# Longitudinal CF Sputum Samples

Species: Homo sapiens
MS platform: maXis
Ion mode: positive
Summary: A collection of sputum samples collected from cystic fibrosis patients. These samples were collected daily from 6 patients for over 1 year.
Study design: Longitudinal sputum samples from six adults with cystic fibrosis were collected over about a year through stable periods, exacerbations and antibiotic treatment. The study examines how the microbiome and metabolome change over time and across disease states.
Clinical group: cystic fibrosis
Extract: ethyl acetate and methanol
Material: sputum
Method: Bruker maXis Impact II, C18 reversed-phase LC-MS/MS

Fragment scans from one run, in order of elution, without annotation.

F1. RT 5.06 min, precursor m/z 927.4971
203.0827;19,
468.7038;11,
552.2946;12,
703.3312;12,
814.3758;11,
840.3539;11,
923.0086;100,
924.0184;80,
925.0406;11,
927.5069;21

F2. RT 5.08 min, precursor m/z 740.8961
86.0946;10,
129.1003;18,
136.0742;13,
415.2256;32,
663.3860;11,
670.3734;12,
678.1253;16,
701.7307;13,
736.6351;13,
740.8978;100

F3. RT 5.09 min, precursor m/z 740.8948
136.0766;10,
189.0735;7,
217.1389;7,
253.1203;10,
393.1909;10,
415.2320;14,
628.8405;10,
654.3762;10,
663.3546;9,
740.8952;100

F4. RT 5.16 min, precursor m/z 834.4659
322.1426;21,
450.2362;33,
451.2388;14,
452.2397;11,
563.3170;22,
667.3162;11,
683.4253;11,
744.9030;13,
775.4788;32,
834.4622;100

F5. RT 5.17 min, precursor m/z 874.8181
200.1399;13,
215.1330;12,
244.0930;22,
357.1759;12,
615.3190;13,
779.4139;12,
870.8143;13,
872.3765;12,
872.4430;12,
874.8104;100

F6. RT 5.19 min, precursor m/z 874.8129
357.1722;11,
843.6790;8,
868.0427;9,
870.4443;8,
871.1319;9,
871.4713;14,
872.3899;18,
872.6467;8,
873.2405;12,
874.8124;100

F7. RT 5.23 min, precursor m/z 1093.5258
416.2459;4,
583.9410;5,
750.3278;5,
861.1592;5,
937.9788;5,
1020.5110;4,
1048.4769;4,
1049.4995;5,
1066.5193;5,
1093.5304;100

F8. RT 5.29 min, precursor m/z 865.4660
263.1403;19,
613.8254;10,
772.6485;9,
806.4025;8,
808.1876;9,
813.1286;8,
859.7949;9,
861.6390;14,
861.8382;9,
865.4653;100

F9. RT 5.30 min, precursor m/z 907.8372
343.2252;7,
574.2893;7,
725.7944;7,
730.8804;6,
819.1908;7,
868.4595;6,
876.0113;6,
901.8660;6,
906.2279;7,
907.8331;100

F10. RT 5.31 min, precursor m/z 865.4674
149.0628;12,
187.1091;15,
253.1156;12,
263.1363;14,
601.3403;11,
787.3994;11,
861.3908;24,
861.6804;12,
862.4578;15,
865.4729;100

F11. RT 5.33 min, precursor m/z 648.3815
104.0527;13,
215.1400;11,
217.1375;45,
218.1395;11,
229.1538;100,
231.0967;15,
245.1313;18,
470.2640;10,
485.2685;10,
598.3613;10

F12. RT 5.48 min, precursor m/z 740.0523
177.0871;30,
227.1010;35,
242.1507;41,
314.1302;27,
355.2327;20,
403.1814;100,
404.1866;33,
442.2675;18,
516.2709;21,
517.2680;16

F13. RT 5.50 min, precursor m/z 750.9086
136.0741;52,
182.0810;80,
258.1436;52,
283.1292;100,
371.2184;32,
403.1849;27,
739.6595;52,
739.9045;34,
740.1511;80,
750.9095;41

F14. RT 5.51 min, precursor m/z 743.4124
86.0944;27,
136.0750;37,
177.0865;23,
182.0805;76,
184.0728;28,
258.1403;59,
283.1285;100,
403.1848;31,
544.8336;23,
743.4117;80

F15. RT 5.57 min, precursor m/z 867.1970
201.1219;13,
223.0192;10,
229.1546;100,
230.1557;11,
301.1302;10,
607.3190;10,
689.7382;10,
756.9099;9,
822.0605;9,
841.9517;11

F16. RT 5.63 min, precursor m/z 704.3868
86.0963;4,
136.0774;3,
184.0728;100,
185.0804;5,
217.1367;3,
339.2894;8,
340.2896;3,
587.3179;2,
671.3438;2,
704.3845;27

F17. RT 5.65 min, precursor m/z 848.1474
86.0937;25,
228.1300;22,
247.1283;100,
360.2129;20,
474.2485;22,
475.2471;20,
569.3406;27,
694.3939;25,
807.9976;92,
848.1460;49

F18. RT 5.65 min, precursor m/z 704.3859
184.0726;100,
185.0768;5,
217.1368;3,
235.1105;3,
339.2874;3,
466.2725;5,
467.2761;3,
552.2886;3,
671.3521;3,
704.3851;36

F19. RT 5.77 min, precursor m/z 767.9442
184.0720;68,
187.1441;34,
272.1642;41,
375.2039;28,
393.2238;27,
403.2051;42,
506.3130;28,
516.2822;34,
649.8758;32,
767.9484;100

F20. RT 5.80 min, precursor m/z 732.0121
104.0517;40,
184.0716;43,
269.1145;35,
493.7469;53,
512.2438;60,
604.7693;41,
605.2753;33,
659.3167;100,
660.3172;68,
661.3107;33

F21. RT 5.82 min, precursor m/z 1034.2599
217.1183;100,
330.2023;37,
332.2125;9,
397.1981;7,
623.4357;7,
653.4147;10,
738.0179;10,
781.5388;8,
965.7939;7,
1030.2559;9

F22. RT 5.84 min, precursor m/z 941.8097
136.0806;32,
253.1198;100,
453.2244;26,
566.3173;29,
611.3753;23,
647.3799;28,
852.0973;40,
884.8327;30,
888.9197;31,
911.7941;38

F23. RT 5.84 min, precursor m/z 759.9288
168.0637;32,
184.0742;100,
204.0873;30,
215.0533;20,
274.0937;38,
366.1403;51,
520.5113;25,
521.5043;12,
756.6411;14,
758.4249;13

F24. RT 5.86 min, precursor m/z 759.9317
168.0603;23,
184.0735;100,
204.0884;43,
274.0904;51,
275.0931;24,
292.0987;18,
366.1375;64,
520.5057;38,
657.2225;21,
682.5669;17

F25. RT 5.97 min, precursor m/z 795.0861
86.1017;9,
125.0196;10,
184.0736;100,
201.0930;9,
415.2434;10,
560.2999;11,
606.5630;9,
753.4718;10,
792.6552;9,
793.4602;10

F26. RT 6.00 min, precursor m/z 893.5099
229.1562;100,
230.1573;18,
330.6754;11,
583.3410;10,
641.3632;10,
849.4539;10,
850.9734;9,
868.5281;14,
869.5115;16,
891.0934;9

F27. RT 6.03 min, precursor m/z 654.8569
120.0833;43,
136.0752;23,
187.1449;100,
215.1419;63,
276.1294;24,
343.1966;76,
462.2563;38,
560.2748;24,
575.3294;59,
631.8394;24

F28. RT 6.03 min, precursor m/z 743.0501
161.0905;23,
184.0723;100,
267.1154;43,
314.1436;20,
315.1277;19,
403.1951;19,
404.2007;20,
605.5424;25,
734.8781;31,
735.3714;29

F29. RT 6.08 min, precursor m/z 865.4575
244.0939;7,
416.2224;8,
437.1970;23,
453.1669;100,
454.1696;10,
455.1611;11,
475.2258;8,
498.2423;7,
520.5139;12,
603.5208;9

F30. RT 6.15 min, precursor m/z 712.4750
119.0842;6,
209.1900;4,
251.2526;4,
280.2629;100,
281.2645;20,
298.2682;5,
299.3027;5,
437.1909;36,
438.1944;12,
439.1957;6

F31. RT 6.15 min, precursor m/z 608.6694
132.1011;43,
136.0731;28,
194.1140;47,
197.1266;26,
243.1343;100,
249.1584;36,
261.1447;33,
277.1548;25,
302.1324;36,
437.1874;58

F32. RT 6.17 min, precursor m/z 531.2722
84.0796;6,
86.0949;7,
117.0723;8,
118.0873;32,
119.0855;100,
133.0659;9,
135.0778;33,
212.1476;6,
237.0781;6,
358.1794;7

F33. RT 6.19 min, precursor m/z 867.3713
120.0810;12,
287.1389;10,
311.2522;21,
415.2089;16,
437.1891;45,
438.1931;9,
453.1683;100,
454.1772;15,
455.1638;14,
865.7991;10

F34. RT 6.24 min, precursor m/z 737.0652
136.0756;78,
184.0735;79,
243.1089;41,
249.1583;100,
277.1538;71,
403.1912;57,
518.2971;71,
595.8254;45,
726.3912;45,
734.5643;60

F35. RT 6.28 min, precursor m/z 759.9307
168.0625;15,
184.0723;100,
187.1467;15,
204.0860;45,
274.0922;67,
275.0978;13,
292.1004;19,
366.1382;96,
520.5074;34,
521.5107;22

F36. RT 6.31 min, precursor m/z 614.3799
138.0553;28,
168.0637;12,
204.0874;15,
264.2686;23,
265.2719;7,
337.2726;100,
338.2751;27,
366.1361;8,
520.5056;22,
521.5052;7

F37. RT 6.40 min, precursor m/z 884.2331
212.1031;10,
261.1166;7,
341.1429;12,
358.1707;100,
359.1713;20,
360.1708;6,
471.2605;17,
627.5243;7,
795.4653;5,
815.8693;5

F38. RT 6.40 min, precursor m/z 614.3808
138.0560;15,
168.0629;28,
204.0848;21,
264.2683;20,
335.0679;8,
337.2735;100,
338.2783;20,
366.1378;10,
520.5060;18,
579.2831;9

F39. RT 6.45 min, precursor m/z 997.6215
184.0729;54,
185.0753;3,
502.3254;2,
520.3380;100,
521.3418;31,
522.3405;6,
542.3201;11,
543.3182;2

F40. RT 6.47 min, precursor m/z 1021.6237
184.0726;37,
520.3370;100,
521.3416;26,
522.3442;5,
542.3193;4,
544.3348;2

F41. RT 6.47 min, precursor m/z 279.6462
86.0959;18,
104.1047;21,
124.9998;60,
130.9999;23,
162.9505;14,
181.0273;14,
184.0749;100,
190.9625;29,
216.9765;30,
240.0996;31

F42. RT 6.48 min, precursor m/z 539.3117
104.1068;10,
146.9809;49,
184.0706;21,
240.0995;13,
337.2730;39,
338.2771;7,
359.2535;5,
483.2466;100,
484.2467;9,
539.3121;22

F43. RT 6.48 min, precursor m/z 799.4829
104.1048;20,
184.0737;47,
520.3344;18,
542.3214;100,
543.3217;25,
544.3342;10,
566.3114;12,
796.6201;15,
797.6159;15,
799.4923;14

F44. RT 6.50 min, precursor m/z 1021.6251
184.0736;78,
337.2773;7,
361.2623;13,
502.2877;11,
520.3378;58,
521.3419;27,
542.3178;23,
544.3361;100,
545.3392;25,
566.3192;37

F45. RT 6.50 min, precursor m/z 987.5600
342.1430;9,
358.1712;100,
359.1738;14,
366.1402;7,
471.2750;9,
542.3221;10,
543.3199;8,
544.3436;14,
566.3175;15,
567.3315;10

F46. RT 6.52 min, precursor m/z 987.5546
358.1694;100,
359.1743;13,
471.2544;19,
523.3405;6,
542.3269;9,
566.3235;9,
725.5384;6,
820.7885;6,
926.4983;7,
987.5484;8

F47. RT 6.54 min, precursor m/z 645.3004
123.1183;5,
261.0153;5,
283.0171;100,
284.0150;10,
363.2873;22,
364.2920;14,
365.3014;5,
460.4489;5,
520.3300;6,
530.6284;5

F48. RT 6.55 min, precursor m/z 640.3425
95.0852;6,
109.1015;4,
138.0594;5,
146.9838;5,
168.0613;4,
184.0692;13,
282.2814;8,
363.2886;100,
364.2928;37,
483.2567;11

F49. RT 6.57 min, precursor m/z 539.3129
86.0978;4,
104.1064;25,
184.0734;9,
337.2715;3,
359.2621;3,
483.2464;100,
484.2521;8,
502.3242;5,
509.7752;10,
539.3078;11

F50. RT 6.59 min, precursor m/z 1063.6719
104.1064;37,
184.0708;22,
520.3397;100,
520.5023;18,
521.3452;23,
542.3232;42,
544.3375;98,
545.3423;24,
761.5878;18,
1063.6838;55

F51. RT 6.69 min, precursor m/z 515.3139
86.0964;5,
146.9803;42,
240.0988;7,
313.2744;47,
314.2742;11,
335.2532;5,
359.1983;4,
397.4839;4,
459.2488;100,
460.2487;5

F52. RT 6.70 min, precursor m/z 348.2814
123.1168;43,
128.1083;15,
145.0512;12,
184.1672;13,
202.1061;81,
203.1080;18,
255.2312;100,
302.1921;19,
312.2898;66,
341.2415;16

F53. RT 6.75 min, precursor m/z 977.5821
313.2731;29,
339.2918;24,
393.2446;5,
436.2820;19,
437.2898;5,
454.2917;100,
455.2948;21,
456.2957;5,
496.3427;14,
630.6165;5

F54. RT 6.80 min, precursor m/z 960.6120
339.2883;100,
340.2912;23,
341.2944;3,
480.3070;36,
481.3101;9

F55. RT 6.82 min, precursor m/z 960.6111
339.2877;100,
340.2906;28,
341.2946;5,
480.3076;29,
481.3154;9,
522.3531;2,
544.3326;7,
545.3409;3

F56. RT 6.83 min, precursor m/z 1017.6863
184.0737;66,
339.2888;6,
496.3392;100,
497.3423;22,
498.3500;6,
522.3533;94,
523.3567;33,
524.3604;5,
544.3293;17,
1017.6866;56

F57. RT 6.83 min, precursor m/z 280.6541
86.0978;13,
104.1073;18,
124.9993;52,
136.9307;13,
180.9574;11,
182.0284;9,
184.0721;100,
198.9695;14,
216.9786;36,
240.1022;16

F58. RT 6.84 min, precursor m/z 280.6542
104.1049;16,
112.9900;12,
125.0027;55,
149.0102;13,
154.9388;13,
180.9579;13,
181.0284;38,
184.0726;100,
216.9779;52,
240.0979;64

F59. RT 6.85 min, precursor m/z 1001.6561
184.0731;55,
185.0774;2,
482.3618;4,
522.3539;100,
523.3566;27,
524.3590;7,
544.3315;3

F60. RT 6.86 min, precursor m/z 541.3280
104.1069;8,
146.9819;31,
184.0734;15,
240.1006;13,
339.2893;51,
340.2923;9,
475.2106;17,
485.2635;100,
486.2740;4,
541.3351;11

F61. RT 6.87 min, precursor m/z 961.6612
184.0724;14,
339.2871;46,
340.2900;8,
462.2950;18,
463.2996;5,
480.3069;100,
481.3109;28,
522.3545;23,
523.3578;6,
544.3345;7

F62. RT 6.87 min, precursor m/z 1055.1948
339.2856;17,
366.1556;11,
480.3058;84,
481.3168;26,
482.3150;13,
522.3586;100,
523.3646;26,
532.3763;11,
544.3384;39,
574.3085;29

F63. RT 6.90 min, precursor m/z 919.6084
339.2865;43,
340.2928;12,
438.2953;48,
439.2925;15,
440.3141;19,
462.2957;25,
480.3048;100,
481.3074;27,
482.3575;42,
504.3367;12

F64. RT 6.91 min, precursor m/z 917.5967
339.2876;37,
340.2910;8,
419.2557;5,
438.2954;47,
439.3025;10,
462.2959;20,
480.3065;100,
481.3086;18,
482.3581;70,
483.3630;13

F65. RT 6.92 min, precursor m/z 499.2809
104.1060;15,
184.0732;37,
339.2937;11,
441.2343;15,
459.2468;100,
460.2502;10,
475.2076;22,
493.2261;7,
496.3360;7,
497.3412;12

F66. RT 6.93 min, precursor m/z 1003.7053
104.1067;7,
184.0711;5,
480.3407;4,
482.3580;70,
483.3609;19,
504.3412;4,
522.3531;100,
523.3582;30,
524.3583;6,
1003.7065;26

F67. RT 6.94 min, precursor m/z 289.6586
86.0958;21,
104.1084;43,
124.9988;21,
149.0089;19,
162.9458;18,
180.9569;21,
184.0723;100,
216.9793;22,
240.0939;23,
256.0016;37

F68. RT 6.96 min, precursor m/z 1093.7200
184.0745;40,
185.0751;8,
502.3324;11,
505.3453;8,
522.3538;100,
523.3607;37,
544.3366;37,
572.3712;92,
573.3705;34,
1093.7173;89

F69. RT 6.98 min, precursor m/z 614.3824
138.0541;100,
168.0645;88,
186.0742;35,
204.0865;63,
264.2672;87,
265.2720;27,
366.1441;20,
502.5001;22,
520.5126;64,
521.5103;53

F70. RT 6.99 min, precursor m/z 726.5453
184.0734;95,
263.2373;11,
337.2730;100,
338.2777;21,
339.2857;28,
363.2870;21,
390.2756;13,
542.4890;36,
543.4963;11,
666.4786;44

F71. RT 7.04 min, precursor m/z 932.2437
448.3082;9,
464.3127;23,
466.3283;100,
467.3326;41,
468.3289;14,
522.3472;8,
544.3298;19,
593.7947;11,
889.9986;7,
932.2397;13

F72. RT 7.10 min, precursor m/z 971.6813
104.1060;8,
264.2699;6,
464.3139;6,
506.3581;18,
507.3638;4,
508.3747;100,
509.3780;24,
510.3602;5,
630.6200;10,
631.6188;4

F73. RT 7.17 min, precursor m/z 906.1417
425.3497;10,
452.3118;10,
464.3081;15,
518.3578;10,
530.3597;21,
564.5433;11,
629.5507;16,
647.4951;13,
904.4638;10,
906.1378;100

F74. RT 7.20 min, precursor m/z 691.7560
151.0701;8,
184.0733;100,
361.2113;8,
419.1759;14,
420.1843;8,
549.4962;20,
550.4813;12,
551.5118;8,
602.3400;18,
691.7501;13

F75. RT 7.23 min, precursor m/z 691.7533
177.1157;18,
184.0728;100,
361.1934;13,
382.2696;12,
419.1883;30,
549.4880;16,
550.4755;15,
551.4940;24,
686.0624;16,
689.5510;14

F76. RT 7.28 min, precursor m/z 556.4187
102.0901;10,
104.1063;7,
123.1173;28,
145.0502;5,
255.2292;34,
256.2348;5,
312.2878;100,
313.2941;22,
338.3001;7,
497.2969;11

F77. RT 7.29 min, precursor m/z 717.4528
86.0963;8,
184.0730;100,
185.0746;7,
233.1699;6,
268.2270;31,
269.2322;6,
382.2680;29,
383.2683;9,
467.3576;10,
495.3522;6

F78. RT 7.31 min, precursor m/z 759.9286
168.0632;10,
184.0728;100,
204.0863;22,
264.2650;10,
274.0897;45,
275.0938;8,
292.1006;18,
366.1376;41,
520.5083;24,
521.5120;7

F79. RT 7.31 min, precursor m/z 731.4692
86.0957;9,
184.0725;100,
268.2256;47,
269.2292;13,
382.2690;63,
383.2724;18,
450.3286;9,
467.3576;19,
468.3605;7,
495.3534;15

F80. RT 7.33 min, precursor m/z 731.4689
86.0960;7,
184.0726;100,
268.2278;20,
339.2846;10,
340.2931;5,
382.2681;42,
383.2746;8,
450.3282;8,
467.3564;16,
495.3515;14

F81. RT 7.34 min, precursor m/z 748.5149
184.0722;100,
185.0757;13,
337.2697;6,
361.2708;13,
364.2633;6,
382.2659;10,
383.2681;4,
385.2711;17,
605.5515;7,
606.5406;5

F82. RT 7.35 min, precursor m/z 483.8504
104.1096;11,
129.1003;14,
268.2279;25,
338.2914;12,
340.2999;13,
341.3036;100,
342.3047;20,
382.2620;10,
472.3427;17,
482.3129;9

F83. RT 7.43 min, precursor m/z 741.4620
120.0814;18,
184.0732;100,
185.0689;3,
207.1124;4,
279.1707;18,
280.1718;6,
320.1074;9,
338.1144;5,
599.4965;5,
603.5311;4

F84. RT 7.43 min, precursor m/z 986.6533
184.0712;7,
341.3068;40,
342.3099;9,
464.3137;15,
465.3188;7,
478.3218;7,
482.3220;100,
483.3285;29,
546.3568;10,
732.9189;7

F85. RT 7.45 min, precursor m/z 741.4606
120.0802;17,
125.0005;2,
184.0732;100,
185.0762;7,
279.1677;11,
320.1071;7,
469.2106;3,
599.5000;3,
600.5098;2,
603.5371;5

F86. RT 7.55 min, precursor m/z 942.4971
204.0847;34,
292.1030;22,
366.1400;95,
408.3006;21,
468.3454;23,
520.5099;22,
572.3566;19,
657.2307;100,
938.5291;30,
939.5345;22

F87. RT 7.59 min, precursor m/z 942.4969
204.0886;33,
366.1396;100,
367.1444;36,
466.3261;41,
520.5076;54,
657.2316;57,
844.6064;27,
938.5376;41,
939.0274;46,
939.5340;36

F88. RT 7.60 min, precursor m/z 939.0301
204.0858;15,
274.0926;18,
366.1411;74,
466.3271;100,
467.3333;21,
468.3344;19,
520.5120;25,
657.2466;22,
731.2739;15,
939.0262;79

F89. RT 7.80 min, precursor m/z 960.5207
120.0809;12,
237.1230;100,
238.1211;8,
881.1455;8,
881.4866;11,
881.8212;9,
890.4988;12,
930.1738;8,
930.5003;13,
960.5228;13

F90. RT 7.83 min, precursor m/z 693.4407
129.1022;7,
184.0726;100,
219.1304;11,
347.2274;8,
383.2697;5,
495.3517;7,
549.4842;19,
550.4855;14,
551.4999;9,
552.5128;4

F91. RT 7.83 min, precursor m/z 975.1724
630.6171;100,
631.6168;61,
632.6251;13,
648.6234;19,
649.6340;12,
954.7203;40,
955.7305;24,
956.7271;13,
973.1898;13,
975.1781;9

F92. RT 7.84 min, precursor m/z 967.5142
120.0799;19,
237.1223;100,
384.1851;14,
629.6013;12,
630.6203;59,
705.2915;17,
889.9964;25,
954.7152;14,
956.0359;14,
967.5095;21

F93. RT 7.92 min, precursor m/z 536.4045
104.1084;87,
105.1109;15,
124.9990;37,
184.0740;100,
221.1203;9,
237.1083;10,
240.0951;13,
264.2709;8,
534.3875;28,
536.4024;50

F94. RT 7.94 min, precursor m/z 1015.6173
215.1375;100,
216.1464;10,
366.1338;9,
586.4047;8,
663.4500;8,
725.5553;13,
728.5300;8,
900.0278;9,
900.1027;8,
900.5588;9

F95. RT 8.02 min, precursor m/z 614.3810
138.0540;87,
168.0637;36,
186.0733;20,
204.0888;70,
264.2672;100,
282.2763;22,
366.1357;31,
502.4965;19,
503.5027;17,
520.5065;39

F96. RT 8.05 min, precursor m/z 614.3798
138.0542;60,
168.0630;29,
186.0762;27,
204.0856;29,
264.2673;100,
265.2740;43,
366.1404;24,
502.4936;14,
503.4983;18,
520.4971;20

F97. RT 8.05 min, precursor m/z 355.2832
81.0705;17,
86.0985;12,
159.0698;23,
172.0759;100,
173.0797;22,
184.0732;33,
186.0910;15,
187.0931;20,
265.2812;12,
355.2823;69

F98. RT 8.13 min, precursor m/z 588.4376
86.0943;7,
104.1058;92,
105.1149;8,
124.9990;18,
184.0728;100,
185.0767;10,
225.1691;5,
264.2676;12,
265.2719;10,
588.4328;68

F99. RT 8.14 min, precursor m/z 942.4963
204.0856;18,
274.0894;32,
292.1004;29,
366.1385;100,
520.5087;29,
528.1851;15,
569.2146;15,
657.2336;69,
658.2413;17,
844.6186;12

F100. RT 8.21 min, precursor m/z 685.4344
184.0722;15,
211.0923;2,
338.2792;2,
552.3224;3,
553.3340;2,
608.3924;3,
609.3927;6,
625.3976;3,
665.4515;4,
685.4338;100

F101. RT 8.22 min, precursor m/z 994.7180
184.0704;16,
329.1622;13,
362.2067;14,
727.5519;18,
782.5601;11,
790.6100;10,
792.5654;12,
990.8669;11,
992.7047;14,
994.7218;100

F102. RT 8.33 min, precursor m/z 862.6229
159.0889;10,
184.0720;100,
264.2683;27,
520.5081;18,
601.5247;21,
602.5241;16,
603.5282;7,
844.6110;7,
860.6051;7,
860.6597;5

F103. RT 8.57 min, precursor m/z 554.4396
102.0922;13,
123.1155;14,
128.1075;3,
283.2620;36,
284.2677;9,
340.3198;100,
341.3250;27,
342.3295;5,
366.3334;4,
554.4367;14

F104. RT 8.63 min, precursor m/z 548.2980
119.0849;100,
120.0867;17,
133.0638;24,
263.1235;20,
374.3751;65,
375.1698;10,
375.3797;14,
392.3870;41,
528.3748;9,
546.3854;13

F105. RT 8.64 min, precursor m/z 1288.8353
184.0720;18,
754.5262;4,
755.5433;6,
756.5529;5,
758.5687;100,
759.5740;30,
760.5807;17,
761.5798;7,
770.5948;3,
780.5494;5

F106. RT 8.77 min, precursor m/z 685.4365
184.0730;11,
495.2638;2,
496.2696;3,
497.2720;2,
552.3240;2,
553.3356;2,
609.3977;4,
610.3977;3,
665.4724;2,
685.4347;100

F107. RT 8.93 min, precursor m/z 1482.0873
184.0704;11,
730.5344;4,
734.5538;3,
755.5356;3,
758.5688;100,
759.5668;45,
760.5709;18,
778.0969;3,
780.5436;3,
834.6227;3

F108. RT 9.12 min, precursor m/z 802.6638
86.0975;4,
146.9817;14,
184.0727;100,
185.0744;7,
186.0788;4,
601.5155;6,
623.5016;17,
747.4924;16,
798.6276;4,
800.6426;4

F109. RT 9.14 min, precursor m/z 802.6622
146.9812;13,
184.0723;100,
185.0759;7,
361.2718;3,
601.5134;4,
623.4994;17,
747.4915;16

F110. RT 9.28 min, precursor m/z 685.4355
167.0502;6,
184.0752;20,
269.0854;7,
285.2395;6,
311.2465;6,
335.0295;6,
422.2811;6,
474.3675;7,
497.1283;8,
685.4380;100

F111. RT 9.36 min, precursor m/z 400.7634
149.0946;10,
156.1100;11,
184.0719;100,
198.0183;14,
256.0020;22,
256.2680;14,
264.2643;17,
359.1622;12,
370.2379;10,
390.2308;11

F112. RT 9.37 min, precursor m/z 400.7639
86.0963;11,
172.1374;10,
184.0715;100,
185.0781;25,
256.0063;23,
264.2753;12,
307.1665;11,
334.1654;15,
370.7278;11,
379.7428;11

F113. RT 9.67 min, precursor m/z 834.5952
146.9810;7,
184.0726;100,
264.2675;20,
492.4755;31,
493.4792;8,
651.5345;8,
775.5243;9,
816.5820;7,
832.5792;13,
834.5952;16

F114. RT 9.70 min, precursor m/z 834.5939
146.9810;11,
184.0727;100,
236.2362;28,
264.2680;31,
474.4685;12,
492.4761;54,
493.4802;17,
816.5864;10,
832.5837;11,
834.5973;12

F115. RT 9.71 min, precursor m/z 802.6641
146.9816;15,
184.0727;100,
185.0749;9,
186.0751;3,
361.2703;6,
601.5131;7,
621.4811;9,
623.5002;18,
745.4761;6,
747.4885;10

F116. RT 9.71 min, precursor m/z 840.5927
146.9833;8,
184.0729;100,
185.0792;4,
781.5226;7,
782.5147;3,
783.5394;8,
785.5436;9,
836.6171;6,
838.6313;10,
840.5966;9

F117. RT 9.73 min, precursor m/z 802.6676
146.9802;11,
184.0731;100,
185.0751;7,
361.2721;6,
621.4827;8,
623.5027;14,
745.4756;7,
747.4949;17,
798.6254;4,
802.6671;3

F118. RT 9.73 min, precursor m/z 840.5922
184.0727;100,
185.0770;9,
493.4737;4,
657.5135;3,
661.5572;5,
781.5128;5,
783.5228;6,
785.5424;10,
838.6365;8,
840.5797;5
